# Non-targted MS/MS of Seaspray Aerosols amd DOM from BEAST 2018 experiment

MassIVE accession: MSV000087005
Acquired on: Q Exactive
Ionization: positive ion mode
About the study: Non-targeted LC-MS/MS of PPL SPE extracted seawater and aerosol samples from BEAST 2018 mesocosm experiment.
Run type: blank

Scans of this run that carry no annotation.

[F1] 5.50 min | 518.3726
strong (>30%): 126.031
medium (5-30%): 109.004 159.116
weak (<5%): 83.085

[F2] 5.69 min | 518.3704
strong (>30%): 126.031
medium (5-30%): 109.004 159.116
weak (<5%): 104.106

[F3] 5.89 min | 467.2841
strong (>30%): 199.072 299.160 313.272 399.248
medium (5-30%): 83.085 98.984 101.095 143.009 155.009
weak (<5%): 81.070 85.101 91.866 95.085 109.101 125.000 299.126 392.342 449.263

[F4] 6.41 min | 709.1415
strong (>30%): 709.145
medium (5-30%): 135.894 147.075 387.933 481.503 565.727 573.231 663.815 668.283
weak (<5%): 112.122 130.963

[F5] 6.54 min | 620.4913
strong (>30%): 620.499
medium (5-30%): 334.239 348.249 362.265
weak (<5%): 121.065 159.811 164.800 217.122 252.267 252.948 352.248 433.466 456.353 515.239

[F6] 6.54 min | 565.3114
strong (>30%): 565.311
medium (5-30%): 149.018 182.969 461.264
weak (<5%): 125.935 142.938 204.105 282.276 284.999 310.310 386.408 396.408 429.323 479.277 487.925

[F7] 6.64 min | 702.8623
strong (>30%): 90.976 158.963 226.950
medium (5-30%): 294.938 362.924 430.912
weak (<5%): 567.311

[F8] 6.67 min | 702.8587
strong (>30%): 90.976 158.963 226.950
medium (5-30%): 294.938 362.925 430.912
weak (<5%): 566.315 567.314

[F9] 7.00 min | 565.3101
strong (>30%): 565.311
medium (5-30%): 149.018 182.969 281.294 282.278 309.325 310.308 461.264
weak (<5%): 91.864 91.869 116.991 125.935 142.938 183.818 299.305 327.336 430.237 479.276

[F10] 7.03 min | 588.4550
strong (>30%): 588.455
medium (5-30%): 348.249
weak (<5%): 91.865 334.231

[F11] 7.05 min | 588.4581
strong (>30%): 588.456
medium (5-30%): 348.249
weak (<5%): 91.864 91.869

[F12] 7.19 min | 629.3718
strong (>30%): 629.368
medium (5-30%): 357.144 425.132
weak (<5%): 91.866 140.906 221.210 318.182 405.266

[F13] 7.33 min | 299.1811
strong (>30%): 299.181
medium (5-30%): 253.175
weak (<5%): 162.997 237.984 255.132 275.303

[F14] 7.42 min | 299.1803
strong (>30%): 299.181
medium (5-30%): 253.175
weak (<5%): 162.997 184.888 255.132

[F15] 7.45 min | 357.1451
strong (>30%): 327.176 357.145
medium (5-30%): 297.094 297.164 348.852
weak (<5%): 234.898 303.946

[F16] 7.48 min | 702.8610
strong (>30%): 90.976 158.963 226.950
medium (5-30%): 294.937 362.924 430.911
weak (<5%): 226.927

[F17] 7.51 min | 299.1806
strong (>30%): 299.181
medium (5-30%): 253.175
weak (<5%): 94.042 162.997 184.887 216.768 255.132

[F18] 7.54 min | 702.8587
strong (>30%): 90.976 158.963 226.950
medium (5-30%): 294.937 362.924 430.911
weak (<5%): 226.927

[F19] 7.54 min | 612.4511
strong (>30%): 370.231 612.452
medium (5-30%): 223.062 225.041 299.060
weak (<5%): 120.002 355.068 418.990

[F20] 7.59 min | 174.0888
strong (>30%): 92.036 133.063 174.089
medium (5-30%): 106.052 111.055 147.078 150.974
weak (<5%): 107.047 132.055 134.070 165.007

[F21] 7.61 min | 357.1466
strong (>30%): 327.175 357.145
medium (5-30%): 224.885 297.093

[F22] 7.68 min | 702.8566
strong (>30%): 90.976 158.963 226.950
medium (5-30%): 362.924 430.913
weak (<5%): 294.938

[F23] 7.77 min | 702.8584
strong (>30%): 90.976 158.963 226.950
medium (5-30%): 362.924
weak (<5%): 294.937 430.911

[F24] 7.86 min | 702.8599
strong (>30%): 90.976 158.963 226.950
medium (5-30%): 294.938 362.924 430.913

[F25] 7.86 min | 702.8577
strong (>30%): 90.976 158.963 226.950
medium (5-30%): 362.924
weak (<5%): 294.937 430.912

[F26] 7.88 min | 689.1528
strong (>30%): 689.154
medium (5-30%): 91.057 93.054 361.024 362.024 621.430
weak (<5%): 91.868 167.054 239.092 241.092 302.061 313.747 357.067 364.027 421.482 432.084

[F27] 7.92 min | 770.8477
strong (>30%): 90.976 158.963 226.950
medium (5-30%): 362.924 430.911
weak (<5%): 226.974 294.938

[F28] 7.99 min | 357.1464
strong (>30%): 357.145
medium (5-30%): 144.189 146.905 159.098 275.110 297.092 327.177

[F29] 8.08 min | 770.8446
strong (>30%): 226.950 362.925
medium (5-30%): 89.059 90.976 91.868 158.963 294.937 430.911 679.167 727.846 760.008 764.619 765.242 767.001
weak (<5%): 133.085 396.203 643.266 701.752
